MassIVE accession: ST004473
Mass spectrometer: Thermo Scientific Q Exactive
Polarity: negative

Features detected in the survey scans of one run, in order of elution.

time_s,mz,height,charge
1022,227.005,4.0e5,-
1022,263.149,2.8e5,-
1022,203.033,2.3e5,-
1023,557.952,2.6e5,-
1023,182.013,1.4e6,-
1023,82.003,5.3e5,-
1023,180.038,4.5e5,-
1023,183.014,3.3e5,-
1023,99.038,2.9e5,-
1023,424.982,2.8e5,-
1023,307.003,2.7e5,-
1023,494.970,5.9e5,-
1023,236.065,5.2e5,-
1023,265.075,3.6e5,-
1023,283.961,3.4e5,-
1023,451.986,2.6e5,-
1024,118.970,1.0e6,-
1024,295.089,9.2e5,-
1024,386.943,6.7e5,-
1024,98.975,3.4e5,-
1024,365.964,3.1e5,1
1024,136.991,2.5e5,-
1024,139.731,2.5e5,-
1024,442.964,2.5e5,-
1024,171.028,2.2e5,-
1024,225.995,4.9e5,-
1024,223.145,4.5e5,-
1024,305.223,3.1e5,-
1024,106.041,7.9e5,-
1024,120.020,2.9e5,-
1025,550.950,6.8e5,-
1025,248.997,3.1e5,-
1025,763.961,2.8e5,-
1025,121.014,2.7e5,-
1025,628.966,2.6e5,-
1025,463.969,5.4e5,-
1025,638.947,3.7e5,-
1025,717.966,2.2e5,-
1025,226.028,2.2e5,-
1026,99.037,3.3e5,-
1026,130.061,2.5e5,-
1026,141.956,2.5e5,-
1026,377.092,6.3e5,-
1026,222.918,5.8e5,-
1026,616.988,3.5e5,-
1026,412.992,3.4e5,-
1026,156.005,3.0e5,-
1026,885.964,3.0e5,-
1026,263.147,2.9e5,-
1026,570.987,2.3e5,-
1026,451.947,2.2e5,-
1026,386.793,2.2e5,-
1026,386.738,2.1e5,-
1026,304.860,4.5e5,-
1026,472.003,2.5e5,-
1027,472.036,2.2e5,-
1027,799.968,2.3e5,-
1027,509.987,2.2e5,-
1027,307.998,3.8e5,-
1027,157.994,3.8e5,-
1027,480.967,3.3e5,-
1027,592.977,2.5e5,-
1027,142.085,2.4e5,-
1027,331.000,2.4e5,-
1027,471.985,5.7e5,-
1027,142.073,5.5e5,-
1027,639.956,4.6e5,-
1027,720.949,4.0e5,-
1027,430.983,2.9e5,-
1027,171.028,2.2e5,-
1028,305.190,1.6e6,-
1028,179.976,3.2e5,-
1028,345.218,2.7e5,-
1028,722.460,2.4e5,-
1028,553.988,1.5e6,-
1028,598.955,1.0e6,-
1028,82.003,7.1e5,-
1028,223.147,6.8e5,-
1028,305.228,5.3e5,-
1028,103.040,3.8e5,-
1028,524.967,3.7e5,-
1028,387.319,3.1e5,-
1028,792.980,2.9e5,-
1028,344.810,2.6e5,-
1028,602.977,2.5e5,-
1028,320.971,2.5e5,-
1028,763.462,2.4e5,-
1028,576.973,6.6e5,-
1028,521.969,4.1e5,-
1028,447.967,3.5e5,-
1028,483.966,3.4e5,-
1028,688.945,2.4e5,-
1029,511.026,3.7e5,-
1029,227.087,3.2e5,-
1029,280.979,8.3e5,-
1029,390.001,4.2e5,-
1029,565.969,4.1e5,-
1029,541.098,3.2e5,-
1029,681.960,2.9e5,-
1029,741.006,2.6e5,-
1029,142.327,2.6e5,-
1029,686.964,2.5e5,-
1029,845.464,2.5e5,-
1029,209.004,9.9e5,-
1029,222.894,7.1e5,-
1029,106.041,7.1e5,-
1029,304.822,6.2e5,-
1029,644.974,4.7e5,-
1029,386.736,3.3e5,-
1029,669.969,2.8e5,-
1029,659.979,2.8e5,-
1029,529.986,2.6e5,-
1030,504.971,1.1e6,-
1030,144.024,4.9e5,-
1030,83.025,3.2e5,-
1030,242.965,2.5e5,-
1030,78.959,1.5e6,-
1030,545.972,1.3e6,2
1030,141.074,6.1e5,-
1030,459.095,5.2e5,-
1030,561.975,3.9e5,-
1030,729.975,3.5e5,-
1030,665.486,2.8e5,2
1030,643.979,2.5e5,-
1030,712.964,2.5e5,-
1030,680.958,1.6e6,-
1030,94.981,1.5e6,-
1030,387.265,8.3e5,-
1030,305.231,4.5e5,-
1030,554.991,3.5e5,-
1030,469.348,3.3e5,-
1030,592.978,3.1e5,-
1030,143.071,2.9e5,-
1030,226.028,2.6e5,-
1031,512.986,1.2e6,2
1031,658.976,1.2e6,-
1031,822.981,6.7e5,-
1031,587.475,6.3e5,-
1031,562.971,5.5e5,-
1031,904.986,4.0e5,-
1031,587.963,3.8e5,-
1031,710.972,3.7e5,-
1031,570.987,2.8e5,-
1031,139.729,2.8e5,-
1031,200.973,2.6e5,-
1031,650.987,2.2e5,-
1031,762.962,1.4e6,1
1031,603.972,6.1e5,2
1031,606.971,5.8e5,-
1031,468.706,4.9e5,-
1031,521.970,4.5e5,-
1031,389.006,4.5e5,-
1031,505.473,4.3e5,-
1031,128.005,4.2e5,-
1031,799.969,4.1e5,-
1031,751.978,3.7e5,-
1031,874.486,3.3e5,-
1031,595.492,3.0e5,-
1031,630.960,2.7e5,-
1031,615.955,2.2e5,-
1031,223.147,7.1e5,-
1031,647.972,4.9e5,-
1031,369.981,2.6e5,-
1031,171.103,2.3e5,-
1032,628.477,7.3e5,-
1032,862.506,3.5e5,-
1032,387.314,3.2e5,-
1032,636.464,2.8e5,-
1032,386.731,3.3e5,-
1032,98.975,2.9e5,-
1032,386.784,1.2e6,1
1032,262.876,3.0e5,-
1032,364.978,2.9e5,-
1032,715.540,2.5e5,-
1032,500.978,2.5e5,-
1032,307.003,2.3e5,-
1033,763.462,2.8e5,-
1033,118.970,1.2e6,-
1033,222.894,7.9e5,-
1033,304.822,6.9e5,-
1033,198.976,6.3e5,-
1033,292.003,2.6e5,-
1033,493.493,5.6e5,-
1033,386.739,3.8e5,-
1033,710.974,3.6e5,-
1033,645.473,3.0e5,-
1033,98.975,2.8e5,-
1034,141.145,7.2e5,-
1034,603.973,5.4e5,-
1034,471.985,5.3e5,-
1034,430.984,2.8e5,-
1034,804.463,2.7e5,-
1034,141.967,6.4e5,-
1034,635.963,5.1e5,-
1034,628.978,4.0e5,-
1034,881.973,3.4e5,-
1034,665.983,3.4e5,-
1034,823.013,2.4e5,-
1034,106.041,1.4e6,-
1034,78.959,1.3e6,-
